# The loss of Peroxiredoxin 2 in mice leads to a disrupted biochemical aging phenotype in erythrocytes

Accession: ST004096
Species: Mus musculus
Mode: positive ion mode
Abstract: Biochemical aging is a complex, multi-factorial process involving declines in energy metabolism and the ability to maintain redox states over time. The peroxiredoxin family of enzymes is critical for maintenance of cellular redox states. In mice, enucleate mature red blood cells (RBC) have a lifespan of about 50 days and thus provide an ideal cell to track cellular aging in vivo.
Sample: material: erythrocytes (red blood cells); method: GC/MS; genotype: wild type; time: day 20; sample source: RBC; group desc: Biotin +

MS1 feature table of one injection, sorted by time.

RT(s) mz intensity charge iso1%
687 281.2 1.2e5 - -
687 133.0 8.1e4 1 15
688 72.2 7.2e4 - -
688 148.0 6.6e4 - -
688 191.0 8.2e4 - -
689 59.2 6.1e4 - -
691 96.2 6.5e4 - -
691 95.5 6.1e4 - -
691 55.2 6.0e4 - -
692 148.1 1.0e5 - -
692 281.2 1.1e5 - -
692 216.8 6.8e4 - -
693 305.2 2.5e5 1 28
693 191.1 2.3e5 - -
693 217.2 2.2e5 - -
693 204.2 1.3e5 - -
693 318.3 1.2e5 - -
693 307.3 9.2e4 - -
693 149.2 8.2e4 - -
693 265.3 6.8e4 1 26
694 129.0 6.8e4 - -
694 315.2 8.7e4 - -
694 72.4 1.2e5 - -
694 77.1 7.5e4 - -
694 96.1 6.5e4 - -
695 319.0 1.0e5 - -
695 191.2 2.5e5 1 22
695 320.2 2.2e5 - -
695 189.0 1.3e5 - -
695 319.4 7.6e4 - -
695 131.2 6.6e4 - -
695 146.7 2.8e5 - -
695 221.2 1.1e5 1 19
695 129.1 7.0e4 - -
695 203.3 6.6e4 - -
695 190.3 6.5e4 - -
695 103.0 6.3e4 - -
695 189.3 6.6e4 - -
696 204.7 6.0e4 - -
697 193.2 6.1e4 - -
697 72.1 1.0e5 - -
697 69.3 9.3e4 - -
697 104.1 2.8e5 - -
697 56.1 1.5e5 - -
697 119.2 1.1e5 - -
697 70.1 1.0e5 - -
697 85.1 1.0e5 - -
697 106.2 9.2e4 - -
697 115.1 8.9e4 - -
697 118.3 7.5e4 - -
697 146.2 7.3e4 - -
697 116.3 6.8e4 - -
697 134.4 6.4e4 - -
697 51.1 6.0e4 - -
698 69.0 1.9e5 - -
698 299.2 1.7e5 1 30
698 65.0 1.7e5 - -
698 134.1 1.5e5 - -
698 77.0 1.5e5 - -
698 78.1 1.4e5 - -
698 79.1 1.2e5 - -
698 103.1 1.1e5 - -
698 89.1 1.0e5 - -
698 117.0 9.7e4 - -
698 68.1 9.5e4 - -
698 131.2 9.5e4 - -
698 83.1 7.8e4 - -
698 67.2 7.6e4 - -
698 74.1 7.6e4 - -
698 272.3 7.2e4 - -
698 53.1 6.1e4 - -
698 315.1 8.6e4 1 33
698 357.2 8.2e4 - -
698 217.0 1.2e5 - -
698 72.4 8.7e4 - -
699 206.5 1.2e5 - -
700 74.4 6.8e4 - -
700 72.3 8.8e4 - -
701 59.1 7.8e4 - -
701 96.1 7.6e4 - -
703 148.2 7.2e4 - -
703 209.2 8.6e4 - -
704 205.8 6.9e4 - -
705 146.6 1.1e5 - -
705 206.2 8.5e4 - -
706 96.2 7.1e4 - -
706 298.5 6.3e4 - -
707 299.1 1.1e5 1 33
707 72.2 6.6e4 - -
707 72.8 2.2e5 - -
707 281.1 8.9e4 - -
707 59.2 6.6e4 - -
708 69.1 6.3e4 - -
710 209.1 9.0e4 - -
710 327.2 6.3e4 - -
710 206.2 8.2e4 - -
710 133.0 8.0e4 - -
712 96.1 6.8e4 - -
713 145.2 6.0e4 - -
713 72.8 2.1e5 - -
